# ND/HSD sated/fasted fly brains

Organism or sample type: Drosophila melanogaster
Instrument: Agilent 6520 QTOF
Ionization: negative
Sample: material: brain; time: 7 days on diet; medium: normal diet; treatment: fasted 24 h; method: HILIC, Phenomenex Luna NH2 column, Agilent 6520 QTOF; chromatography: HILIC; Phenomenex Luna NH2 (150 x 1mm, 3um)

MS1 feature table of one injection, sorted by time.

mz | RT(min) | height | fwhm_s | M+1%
191.018 | 26.62 | 6.8e2 | 17 | -
621.817 | 26.62 | 6.6e2 | 8 | -
330.901 | 26.64 | 1.4e3 | 6 | -
253.020 | 26.64 | 9.3e2 | 60 | -
288.907 | 26.65 | 1.7e3 | 14 | -
354.955 | 26.65 | 1.6e3 | 61 | -
812.748 | 26.65 | 7.2e2 | 74 | -
319.884 | 26.65 | 7.1e2 | 18 | -
554.816 | 26.67 | 1.1e3 | 70 | -
431.834 | 26.67 | 8.1e2 | 34 | -
276.931 | 26.70 | 9.1e2 | 8 | -
340.897 | 26.70 | 7.2e2 | 27 | -
726.789 | 26.72 | 8.8e2 | 61 | -
212.912 | 26.74 | 1.0e3 | 23 | -
761.766 | 26.74 | 9.6e2 | 39 | -
490.801 | 26.75 | 1.8e3 | 105 | -
254.905 | 26.75 | 1.7e3 | 28 | -
639.783 | 26.75 | 1.5e3 | 204 | -
166.023 | 26.77 | 2.0e3 | 55 | -
501.842 | 26.77 | 1.0e3 | 6 | -
287.912 | 26.79 | 1.0e3 | 33 | -
551.815 | 26.79 | 9.6e2 | 101 | -
313.902 | 26.79 | 9.2e2 | 68 | -
198.999 | 26.80 | 1.1e3 | 8 | -
198.952 | 26.80 | 9.0e2 | 6 | -
736.766 | 26.80 | 7.2e2 | 48 | -
235.921 | 26.80 | 6.9e2 | 21 | -
490.800 | 26.82 | 1.8e3 | 117 | -
432.930 | 26.82 | 1.0e3 | 36 | -
997.012 | 26.82 | 7.3e2 | 8 | -
983.998 | 26.84 | 9.6e2 | 52 | -
381.903 | 26.84 | 7.8e2 | 27 | -
581.810 | 26.84 | 7.3e2 | 16 | -
708.777 | 26.84 | 6.9e2 | 66 | 62
319.885 | 26.84 | 6.8e2 | 10 | -
372.864 | 26.85 | 1.9e3 | 146 | -
691.980 | 26.85 | 9.0e2 | 18 | -
339.897 | 26.87 | 1.7e3 | 102 | -
595.794 | 26.87 | 1.2e3 | 10 | -
314.897 | 26.89 | 1.5e3 | 16 | -
612.785 | 26.90 | 1.5e3 | 378 | 64
639.782 | 26.90 | 1.1e3 | 74 | -
604.806 | 26.90 | 6.7e2 | 6 | -
716.763 | 26.90 | 6.6e2 | 19 | -
658.790 | 26.92 | 1.4e3 | 254 | -
96.972 | 26.92 | 9.6e2 | 31 | -
554.815 | 26.94 | 1.1e3 | 31 | 55
759.768 | 26.94 | 1.1e3 | 36 | -
212.914 | 26.94 | 1.1e3 | 34 | -
208.069 | 26.94 | 1.0e3 | 26 | -
319.890 | 26.94 | 7.7e2 | 25 | -
374.854 | 26.95 | 1.3e3 | 53 | -
621.824 | 26.95 | 1.0e3 | 85 | -
684.789 | 26.95 | 9.1e2 | 57 | -
171.141 | 26.95 | 7.0e2 | 13 | -
175.956 | 26.95 | 6.9e2 | 32 | -
390.869 | 26.95 | 6.6e2 | 22 | -
137.937 | 26.97 | 2.0e3 | 267 | -
199.001 | 26.97 | 1.5e3 | 48 | -
663.788 | 26.97 | 1.1e3 | 11 | 62
198.954 | 26.97 | 1.1e3 | 49 | -
392.858 | 26.97 | 7.2e2 | 5 | -
356.993 | 26.97 | 7.0e2 | 7 | -
354.956 | 26.99 | 2.1e3 | 44 | -
640.782 | 26.99 | 1.2e3 | 99 | -
596.817 | 27.00 | 1.8e3 | 67 | -
353.859 | 27.00 | 1.6e3 | 60 | -
285.051 | 27.00 | 1.1e3 | 16 | -
983.996 | 27.00 | 9.6e2 | 22 | -
177.041 | 27.00 | 6.8e2 | 27 | -
399.863 | 27.02 | 1.5e3 | 35 | -
623.822 | 27.02 | 9.0e2 | 48 | -
698.761 | 27.02 | 7.8e2 | 12 | -
320.883 | 27.02 | 7.2e2 | 20 | -
562.834 | 27.02 | 6.8e2 | 22 | -
276.880 | 27.04 | 1.1e3 | 33 | -
330.849 | 27.04 | 1.0e3 | 22 | -
786.758 | 27.04 | 8.7e2 | 73 | -
422.860 | 27.04 | 6.9e2 | 32 | -
537.800 | 27.05 | 8.6e2 | 10 | -
438.884 | 27.05 | 7.2e2 | 22 | -
491.806 | 27.05 | 6.7e2 | 19 | -
477.840 | 27.07 | 1.8e3 | 157 | -
176.933 | 27.07 | 1.3e3 | 13 | -
681.793 | 27.07 | 1.3e3 | 259 | -
701.797 | 27.07 | 1.1e3 | 75 | -
581.814 | 27.07 | 9.6e2 | 20 | -
459.831 | 27.07 | 7.1e2 | 66 | -
356.848 | 27.07 | 7.0e2 | 22 | -
260.919 | 27.09 | 2.0e3 | 101 | -
682.790 | 27.09 | 1.9e3 | 59 | 69
655.794 | 27.09 | 1.3e3 | 208 | -
285.047 | 27.09 | 1.3e3 | 42 | -
295.888 | 27.09 | 8.5e2 | 52 | -
804.771 | 27.09 | 8.3e2 | 51 | -
362.896 | 27.09 | 6.7e2 | 13 | -
778.776 | 27.09 | 6.7e2 | 33 | -
499.842 | 27.10 | 2.0e3 | 78 | -
416.872 | 27.10 | 1.9e3 | 184 | -
442.869 | 27.10 | 1.9e3 | 235 | 26
501.838 | 27.10 | 1.9e3 | 82 | -
622.822 | 27.10 | 1.6e3 | 91 | -
168.963 | 27.10 | 1.1e3 | 49 | -
196.905 | 27.12 | 2.0e3 | 103 | -
330.911 | 27.12 | 1.4e3 | 15 | 25
604.814 | 27.12 | 8.9e2 | 38 | -
760.767 | 27.14 | 1.6e3 | 298 | -
314.895 | 27.14 | 1.5e3 | 11 | -
700.797 | 27.14 | 1.4e3 | 169 | -
684.791 | 27.14 | 7.7e2 | 7 | 47
348.854 | 27.14 | 7.5e2 | 11 | -
726.796 | 27.14 | 6.6e2 | 17 | -
502.836 | 27.15 | 1.3e3 | 87 | -
742.754 | 27.15 | 7.2e2 | 17 | 58
235.181 | 27.17 | 1.9e3 | 63 | -
254.903 | 27.17 | 1.4e3 | 9 | -
439.992 | 27.17 | 7.6e2 | 7 | -
550.768 | 27.17 | 7.2e2 | 76 | -
371.868 | 27.19 | 1.8e3 | 159 | -
354.856 | 27.19 | 1.5e3 | 67 | 29
416.269 | 27.19 | 1.3e3 | 38 | -
379.908 | 27.19 | 1.3e3 | 60 | -
254.908 | 27.19 | 1.2e3 | 22 | -
537.806 | 27.19 | 1.1e3 | 87 | -
699.796 | 27.19 | 9.2e2 | 57 | -
543.841 | 27.19 | 7.0e2 | 14 | -
372.965 | 27.19 | 6.8e2 | 12 | -
560.806 | 27.20 | 1.4e3 | 286 | -
431.834 | 27.20 | 1.0e3 | 61 | -
209.934 | 27.20 | 9.1e2 | 102 | -
150.940 | 27.20 | 8.7e2 | 11 | -
141.015 | 27.20 | 8.6e2 | 68 | -
354.856 | 27.22 | 1.4e3 | 59 | 30
253.020 | 27.22 | 1.1e3 | 33 | -
276.928 | 27.24 | 1.2e3 | 43 | -
544.845 | 27.24 | 9.9e2 | 64 | 49
381.906 | 27.24 | 9.9e2 | 27 | -
655.788 | 27.24 | 9.3e2 | 6 | -
186.974 | 27.25 | 2.0e3 | 118 | -
171.139 | 27.25 | 9.4e2 | 53 | -
340.893 | 27.25 | 7.8e2 | 22 | -
559.810 | 27.25 | 6.7e2 | 26 | -
317.890 | 27.27 | 9.4e2 | 35 | -
270.930 | 27.27 | 8.8e2 | 11 | -
293.173 | 27.27 | 8.0e2 | 10 | -
400.862 | 27.29 | 8.7e2 | 75 | -
397.042 | 27.29 | 7.2e2 | 21 | -
192.071 | 27.29 | 7.1e2 | 12 | -
382.904 | 27.30 | 6.9e2 | 68 | -
150.936 | 27.32 | 1.1e3 | 27 | -
176.931 | 27.32 | 1.1e3 | 24 | -
595.801 | 27.32 | 1.0e3 | 22 | -
914.389 | 27.32 | 6.8e2 | 6 | 138
174.059 | 27.34 | 1.1e3 | 45 | -
330.985 | 27.34 | 9.2e2 | 16 | -
192.069 | 27.34 | 6.9e2 | 50 | -
320.889 | 27.34 | 6.6e2 | 21 | -
291.086 | 27.35 | 1.3e3 | 35 | -
380.971 | 27.35 | 9.2e2 | 21 | -
381.902 | 27.35 | 8.6e2 | 9 | -
693.449 | 27.35 | 8.5e2 | 11 | 64
177.039 | 27.35 | 7.3e2 | 24 | -
413.873 | 27.37 | 2.0e3 | 12 | -
364.889 | 27.37 | 1.2e3 | 99 | -
997.017 | 27.37 | 6.6e2 | 38 | -
281.248 | 27.39 | 1.7e3 | 18 | -
933.744 | 27.39 | 1.1e3 | 14 | -
150.939 | 27.39 | 9.1e2 | 8 | -
925.070 | 27.40 | 1.5e3 | 11 | -
157.124 | 27.40 | 1.5e3 | 44 | -
212.911 | 27.40 | 1.0e3 | 10 | -
356.993 | 27.40 | 1.0e3 | 30 | -
773.434 | 27.40 | 8.4e2 | 12 | 67
929.394 | 27.40 | 7.6e2 | 13 | -
669.449 | 27.40 | 6.7e2 | 10 | -
734.764 | 27.42 | 9.4e2 | 10 | -
708.782 | 27.42 | 7.3e2 | 9 | -
825.408 | 27.42 | 6.9e2 | 8 | -
399.863 | 27.44 | 1.7e3 | 103 | -
291.084 | 27.44 | 1.5e3 | 25 | -
934.081 | 27.44 | 9.9e2 | 10 | -
554.813 | 27.44 | 8.8e2 | 8 | -
272.879 | 27.44 | 7.5e2 | 21 | -
343.994 | 27.44 | 7.3e2 | 12 | -
827.419 | 27.45 | 1.2e3 | 10 | 59
293.175 | 27.45 | 1.0e3 | 11 | -
775.458 | 27.45 | 1.0e3 | 13 | 65
595.789 | 27.45 | 9.7e2 | 6 | -
671.462 | 27.47 | 1.2e3 | 14 | 52
293.178 | 27.47 | 1.0e3 | 35 | -
933.074 | 27.47 | 7.7e2 | 14 | 174
254.905 | 27.49 | 1.0e3 | 16 | -
432.834 | 27.49 | 8.3e2 | 15 | -
931.411 | 27.49 | 8.2e2 | 12 | 68
698.484 | 27.50 | 1.3e3 | 14 | -
644.502 | 27.50 | 1.2e3 | 8 | -
354.956 | 27.50 | 1.1e3 | 33 | -
115.076 | 27.50 | 8.2e2 | 36 | -
276.879 | 27.50 | 8.2e2 | 27 | -
855.451 | 27.52 | 1.9e3 | 11 | 49
